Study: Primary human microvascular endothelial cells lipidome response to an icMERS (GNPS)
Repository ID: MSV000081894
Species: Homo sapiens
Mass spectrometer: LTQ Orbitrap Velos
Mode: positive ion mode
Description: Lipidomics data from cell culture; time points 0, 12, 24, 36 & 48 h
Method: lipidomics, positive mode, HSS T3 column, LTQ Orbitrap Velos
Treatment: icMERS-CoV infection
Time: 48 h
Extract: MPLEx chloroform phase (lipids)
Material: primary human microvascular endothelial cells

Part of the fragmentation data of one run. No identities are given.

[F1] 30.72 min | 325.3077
157.1762 -> 4
171.1692 -> 6
199.1050 -> 9
213.1719 -> 11
227.1518 -> 14
241.1650 -> 15
255.1704 -> 17
267.2326 -> 5
269.1364 -> 15
289.2404 -> 14
307.2673 -> 100

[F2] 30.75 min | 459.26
347.1392 -> 32
402.2256 -> 36
403.1955 -> 100
403.2343 -> 85
441.2539 -> 5
459.2550 -> 32

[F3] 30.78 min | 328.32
212.1750 -> 6
253.0155 -> 5
267.3053 -> 6
294.2964 -> 4
298.2972 -> 100
300.3252 -> 4
310.2893 -> 79
311.3083 -> 26

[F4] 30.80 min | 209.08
139.1465 -> 5
149.0025 -> 79
153.1641 -> 5
167.0378 -> 53
191.1054 -> 100

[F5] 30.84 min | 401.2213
175.1110 -> 1
289.0975 -> 1
345.1597 -> 24
365.3182 -> 3
383.3290 -> 6
401.2217 -> 100

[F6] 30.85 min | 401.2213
345.1451 -> 100
346.1689 -> 7
355.3021 -> 5
365.3293 -> 30
383.3197 -> 54

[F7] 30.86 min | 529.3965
211.0508 -> 10
267.1132 -> 19
361.1543 -> 9
417.2168 -> 100
473.2791 -> 100

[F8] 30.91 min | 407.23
109.1095 -> 8
137.0518 -> 5
165.1492 -> 6
182.9551 -> 44
193.2197 -> 4
295.0472 -> 100
347.4035 -> 4
349.4081 -> 8
350.3874 -> 4
351.3532 -> 24
361.3969 -> 5
371.3593 -> 11
388.4058 -> 11
389.3889 -> 93
390.1078 -> 5

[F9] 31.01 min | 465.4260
95.0848 -> 50
97.1005 -> 36
107.0849 -> 11
109.1006 -> 100
111.0798 -> 26
111.1162 -> 31
121.1006 -> 27
123.1163 -> 69
125.1318 -> 12
127.1110 -> 9
135.1163 -> 20
137.0956 -> 28
137.1319 -> 40
139.1111 -> 22
140.1427 -> 11
149.1318 -> 21
151.1108 -> 6
151.1475 -> 47
163.1476 -> 22
165.1629 -> 13
167.1426 -> 7
177.1631 -> 19
179.1428 -> 6
191.1788 -> 15
193.1950 -> 7
205.1944 -> 8
429.4089 -> 6
447.4189 -> 41

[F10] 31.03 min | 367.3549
95.0848 -> 50
97.1004 -> 51
99.0800 -> 14
109.1006 -> 78
111.1162 -> 56
121.1004 -> 22
123.1163 -> 100
125.1320 -> 21
135.1164 -> 22
137.1318 -> 44
139.1109 -> 13
149.1317 -> 29
151.1475 -> 42
163.1475 -> 19
165.1633 -> 27
169.1584 -> 9
177.1634 -> 15
179.1787 -> 11
191.1787 -> 17
193.1932 -> 10
205.1941 -> 17
211.2044 -> 12
225.2199 -> 10
311.1624 -> 15
322.3086 -> 28
339.2303 -> 11
349.2159 -> 19
349.3460 -> 33

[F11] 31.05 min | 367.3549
151.1061 -> 6
165.1241 -> 5
311.3284 -> 7
331.3435 -> 16
340.3758 -> 6
349.3409 -> 100

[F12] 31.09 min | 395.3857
95.0849 -> 46
97.1005 -> 58
107.0850 -> 5
109.1006 -> 100
111.1163 -> 66
121.1005 -> 7
123.1163 -> 73
125.1319 -> 25
127.1112 -> 19
129.1019 -> 6
135.1163 -> 10
137.1320 -> 53
139.1476 -> 7
149.1319 -> 24
151.1475 -> 72
163.1473 -> 8
165.1631 -> 25
167.1424 -> 5
177.1633 -> 9
179.1790 -> 10
191.1788 -> 27
193.1943 -> 13
205.1944 -> 6
233.2253 -> 10
235.2414 -> 5
283.1682 -> 5
339.2277 -> 12

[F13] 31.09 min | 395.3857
95.1151 -> 35
97.1326 -> 30
109.1254 -> 79
111.1334 -> 35
123.1276 -> 62
125.1403 -> 36
127.1059 -> 13
137.1349 -> 47
139.0960 -> 18
149.1379 -> 10
151.1462 -> 100
165.1934 -> 61
177.2173 -> 10
179.1794 -> 36
191.1664 -> 31
193.1924 -> 59
207.2209 -> 16
233.2309 -> 35
235.2354 -> 28
275.2824 -> 15
289.3069 -> 11
317.3516 -> 14
333.3477 -> 10
335.3679 -> 15
339.2836 -> 60
351.4326 -> 19
359.4263 -> 71
377.3810 -> 99

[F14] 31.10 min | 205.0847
95.1212 -> 5
109.1382 -> 8
121.1558 -> 9
135.1325 -> 17
149.0715 -> 100
163.1988 -> 13
177.0985 -> 6

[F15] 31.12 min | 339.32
81.0812 -> 5
95.0678 -> 6
97.0294 -> 5
109.0537 -> 5
111.1095 -> 5
123.1456 -> 5
137.1800 -> 5
151.1632 -> 6
177.1672 -> 5
207.2074 -> 4
225.2336 -> 5
227.1546 -> 6
255.2675 -> 5
265.2979 -> 4
283.1570 -> 29
303.2714 -> 33
321.3196 -> 100
322.3990 -> 7

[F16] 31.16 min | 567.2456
211.1147 -> 17
284.2832 -> 15
312.3411 -> 5
321.9542 -> 21
507.5113 -> 5
511.3330 -> 5
548.6572 -> 21
549.6656 -> 100
550.3323 -> 98

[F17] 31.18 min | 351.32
109.0995 -> 6
111.1116 -> 6
123.1485 -> 9
125.1208 -> 4
137.1628 -> 9
151.1015 -> 7
165.1276 -> 8
179.1833 -> 6
197.2158 -> 4
207.2195 -> 14
221.2465 -> 6
225.2126 -> 9
235.2179 -> 4
253.2270 -> 8
267.2722 -> 12
275.3451 -> 5
293.2986 -> 6
295.2484 -> 9
305.2869 -> 10
315.3537 -> 19
333.3364 -> 100

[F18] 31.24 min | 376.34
99.0949 -> 4
151.1983 -> 5
264.1457 -> 4
265.2192 -> 5
293.2123 -> 19
302.2506 -> 8
313.2781 -> 5
318.3905 -> 4
320.3464 -> 8
321.1613 -> 100
341.2908 -> 8
358.3035 -> 52
359.3175 -> 74

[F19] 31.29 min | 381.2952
109.1006 -> 9
123.1234 -> 23
125.1596 -> 6
137.0830 -> 7
151.1445 -> 8
165.1617 -> 5
179.1818 -> 4
193.2289 -> 6
205.2450 -> 6
219.2757 -> 6
237.2492 -> 6
279.3356 -> 5
295.3304 -> 4
307.2592 -> 6
321.3904 -> 4
325.3535 -> 27
335.3189 -> 10
345.3391 -> 18
363.3265 -> 100
364.4118 -> 6

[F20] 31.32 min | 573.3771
286.2895 -> 27
287.3460 -> 30
288.3405 -> 4
461.3605 -> 13
515.5060 -> 10
517.3948 -> 7
537.5166 -> 7
554.4249 -> 11
555.4287 -> 100
556.5568 -> 9

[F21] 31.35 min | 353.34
93.0692 -> 8
95.0847 -> 57
97.0645 -> 7
97.1004 -> 49
99.0799 -> 9
100.0751 -> 7
107.0849 -> 19
109.1004 -> 100
111.0789 -> 6
111.1161 -> 41
115.0745 -> 7
121.1005 -> 36
123.1161 -> 59
125.0955 -> 23
125.1316 -> 13
127.1113 -> 12
135.1161 -> 21
137.1317 -> 32
149.1317 -> 43
151.1473 -> 34
163.1474 -> 17
165.1630 -> 12
177.1626 -> 7
191.1785 -> 13
297.1463 -> 10
297.1806 -> 7
335.3296 -> 6
353.3361 -> 50

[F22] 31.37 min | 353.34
123.0813 -> 13
125.1287 -> 9
127.1455 -> 4
149.0957 -> 17
151.1626 -> 12
163.1768 -> 6
165.2081 -> 6
167.1869 -> 7
177.2271 -> 6
191.1365 -> 22
207.2103 -> 5
209.1408 -> 4
233.2229 -> 9
295.3319 -> 6
297.2297 -> 17
309.3803 -> 5
317.3705 -> 44
335.3263 -> 100
336.3757 -> 32

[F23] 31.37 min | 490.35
205.1593 -> 4
206.1617 -> 6
220.1309 -> 5
233.1532 -> 7
234.1552 -> 10
251.1621 -> 7
252.1664 -> 15
253.1691 -> 9
287.1623 -> 4
321.1241 -> 4
322.1271 -> 8
377.1863 -> 40
378.1892 -> 100
433.2478 -> 10
434.2514 -> 61

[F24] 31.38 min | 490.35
378.2253 -> 6
433.2711 -> 12
434.2442 -> 70
455.3169 -> 6
472.6797 -> 30
473.3656 -> 100

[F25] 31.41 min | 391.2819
71.0811 -> 15
113.0944 -> 34
149.0163 -> 100
167.0050 -> 21
261.0474 -> 19
279.1117 -> 93
373.3561 -> 15

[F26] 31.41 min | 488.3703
109.1006 -> 5
121.1006 -> 6
135.0799 -> 17
135.1164 -> 7
139.0746 -> 5
149.0954 -> 17
149.1317 -> 8
153.0904 -> 5
163.0747 -> 7
163.1113 -> 5
163.1474 -> 11
165.1631 -> 7
173.1318 -> 5
177.0902 -> 10
177.1630 -> 4
181.0850 -> 8
187.1471 -> 9
191.1422 -> 16
195.1004 -> 5
195.1369 -> 14
205.1578 -> 53
209.1526 -> 19
215.1422 -> 11
219.0641 -> 4
233.1525 -> 100
251.1630 -> 89
345.2043 -> 15
453.3359 -> 6

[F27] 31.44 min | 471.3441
233.1144 -> 6
251.1365 -> 20
345.2066 -> 100
453.2594 -> 11

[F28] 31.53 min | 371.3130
111.0440 -> 6
129.0470 -> 33
147.0304 -> 27
241.1412 -> 28
259.1618 -> 100
353.3516 -> 10

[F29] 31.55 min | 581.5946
119.0848 -> 8
171.1370 -> 11
227.1995 -> 12
283.2629 -> 8
284.2932 -> 24
298.3087 -> 100
371.0450 -> 35
393.0839 -> 6
525.1769 -> 15

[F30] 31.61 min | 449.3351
123.1449 -> 6
138.1754 -> 9
165.1603 -> 4
336.3767 -> 9
352.3842 -> 11
389.3254 -> 7
391.3997 -> 16
392.4579 -> 21
393.2819 -> 9
403.4038 -> 5
413.4373 -> 11
430.8204 -> 6
431.4413 -> 100
432.3848 -> 6

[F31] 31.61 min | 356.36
282.2782 -> 15
295.2980 -> 27
296.3303 -> 12
300.1666 -> 5
300.3245 -> 7
310.3087 -> 6
310.3453 -> 8
314.3408 -> 12
326.3398 -> 11
338.3403 -> 100

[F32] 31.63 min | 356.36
295.2390 -> 13
296.3044 -> 6
300.3032 -> 7
310.3300 -> 12
328.3952 -> 5
338.3565 -> 100
339.2928 -> 8

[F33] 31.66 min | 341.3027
81.0691 -> 23
83.0996 -> 13
85.1197 -> 9
95.1080 -> 34
97.1193 -> 33
109.0665 -> 26
111.0991 -> 20
123.0837 -> 24
125.0912 -> 5
137.1381 -> 15
151.1463 -> 7
165.1309 -> 4
249.2311 -> 13
267.2400 -> 50
285.2498 -> 100
323.3788 -> 5

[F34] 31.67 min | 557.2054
183.1230 -> 11
339.9917 -> 11
378.3785 -> 6
501.3256 -> 7
538.4229 -> 9
540.0111 -> 100

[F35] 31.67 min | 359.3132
122.0594 -> 100
149.0589 -> 31
177.0899 -> 13
201.1281 -> 15
202.1301 -> 13
215.1424 -> 17
216.1448 -> 31
268.2978 -> 13
341.3567 -> 12

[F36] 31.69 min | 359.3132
342.3163 -> 100
343.2993 -> 6

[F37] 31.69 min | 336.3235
95.0848 -> 37
97.1005 -> 27
100.0751 -> 8
107.0849 -> 7
109.1005 -> 34
111.1162 -> 18
114.0907 -> 13
119.0849 -> 7
121.1005 -> 17
123.1163 -> 23
128.1064 -> 14
133.1005 -> 12
135.1162 -> 18
137.1320 -> 13
139.1110 -> 9
142.1219 -> 10
147.1161 -> 12
149.1319 -> 15
151.1476 -> 10
161.1315 -> 12
163.1473 -> 9
170.1532 -> 7
175.1471 -> 11
189.1632 -> 8
205.1945 -> 7
301.2875 -> 46
319.2978 -> 77
336.3230 -> 100

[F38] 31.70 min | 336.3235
212.1667 -> 5
226.1619 -> 5
301.2930 -> 34
318.2665 -> 5
319.3214 -> 100

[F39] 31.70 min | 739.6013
105.9700 -> 5
123.1162 -> 7
155.0099 -> 25
211.0359 -> 13
216.1224 -> 13
242.2106 -> 31
258.1908 -> 5
290.9833 -> 5
307.2506 -> 8
310.9485 -> 5
341.3020 -> 9
399.2936 -> 100
400.6721 -> 5
460.1453 -> 4
491.8904 -> 5
525.3809 -> 8
665.5556 -> 19
719.5771 -> 6
739.6123 -> 10

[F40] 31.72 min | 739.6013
216.1754 -> 6
303.3580 -> 9
381.2704 -> 9
399.3573 -> 59
413.7249 -> 8
429.0735 -> 6
473.3640 -> 6
475.2958 -> 6
477.4664 -> 7
525.4717 -> 23
547.4615 -> 8
581.5768 -> 8
609.3850 -> 9
637.4009 -> 8
639.5201 -> 7
647.5841 -> 10
651.6730 -> 7
663.6566 -> 11
665.7047 -> 60
679.6661 -> 44
681.5485 -> 31
694.6326 -> 11
704.0612 -> 7
720.3011 -> 7
721.6110 -> 100
722.6442 -> 39
728.3613 -> 14
730.8936 -> 9

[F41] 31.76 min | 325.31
95.0848 -> 31
97.0640 -> 8
97.1004 -> 43
107.0849 -> 8
109.1005 -> 34
111.1163 -> 28
121.1006 -> 14
123.1163 -> 30
125.0952 -> 11
125.1322 -> 10
135.0798 -> 21
135.1161 -> 14
137.1323 -> 12
139.1113 -> 11
149.1318 -> 16
151.1473 -> 10
153.1265 -> 8
163.1477 -> 16
165.1623 -> 9
167.1422 -> 7
181.1673 -> 8
205.1953 -> 7
283.2805 -> 8
283.3210 -> 8
289.2878 -> 23
290.2915 -> 8
293.2952 -> 7
307.2975 -> 100

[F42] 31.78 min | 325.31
185.1139 -> 5
213.1518 -> 6
241.3022 -> 11
255.1700 -> 8
265.2554 -> 4
267.2850 -> 7
269.2720 -> 13
275.2663 -> 4
283.3098 -> 4
289.3447 -> 20
290.3105 -> 4
293.3313 -> 6
307.3228 -> 100

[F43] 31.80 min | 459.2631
403.2025 -> 100
441.3470 -> 11

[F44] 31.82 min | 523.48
239.2274 -> 5
255.2260 -> 4
309.3287 -> 4
435.4205 -> 9
463.4104 -> 13
465.3967 -> 16
467.2826 -> 6
477.5102 -> 14
479.4101 -> 4
487.4507 -> 11
505.4605 -> 100
506.4172 -> 76

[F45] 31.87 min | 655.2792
599.3411 -> 4
637.0080 -> 5
638.2740 -> 100

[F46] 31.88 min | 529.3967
211.0512 -> 10
267.1137 -> 19
361.1556 -> 9
417.2171 -> 100
473.2793 -> 95

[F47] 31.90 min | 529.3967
417.2943 -> 5
473.2948 -> 100
511.4251 -> 6

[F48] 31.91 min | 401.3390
175.1247 -> 7
253.2017 -> 6
257.1898 -> 6
271.1592 -> 6
345.1867 -> 4
355.3153 -> 7
365.3325 -> 55
383.3423 -> 100

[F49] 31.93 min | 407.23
111.1428 -> 4
123.0828 -> 11
137.1014 -> 4
151.1601 -> 6
165.1191 -> 7
182.9503 -> 38
277.1500 -> 5
295.0560 -> 100
349.3794 -> 11
351.2237 -> 13
371.4367 -> 10
388.4413 -> 9
389.3687 -> 75

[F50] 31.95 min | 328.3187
280.3501 -> 4
298.3108 -> 100
310.3280 -> 35
311.2511 -> 14

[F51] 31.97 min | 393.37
95.1271 -> 4
109.0769 -> 12
113.0477 -> 5
123.1553 -> 9
125.1405 -> 5
137.0831 -> 7
149.0051 -> 7
150.0121 -> 6
151.1681 -> 13
165.1400 -> 9
169.1829 -> 5
193.2043 -> 5
249.2426 -> 5
281.2961 -> 35
309.2548 -> 4
335.2966 -> 61
337.2077 -> 15
351.3090 -> 9
357.3472 -> 13
375.3461 -> 100
376.2717 -> 82
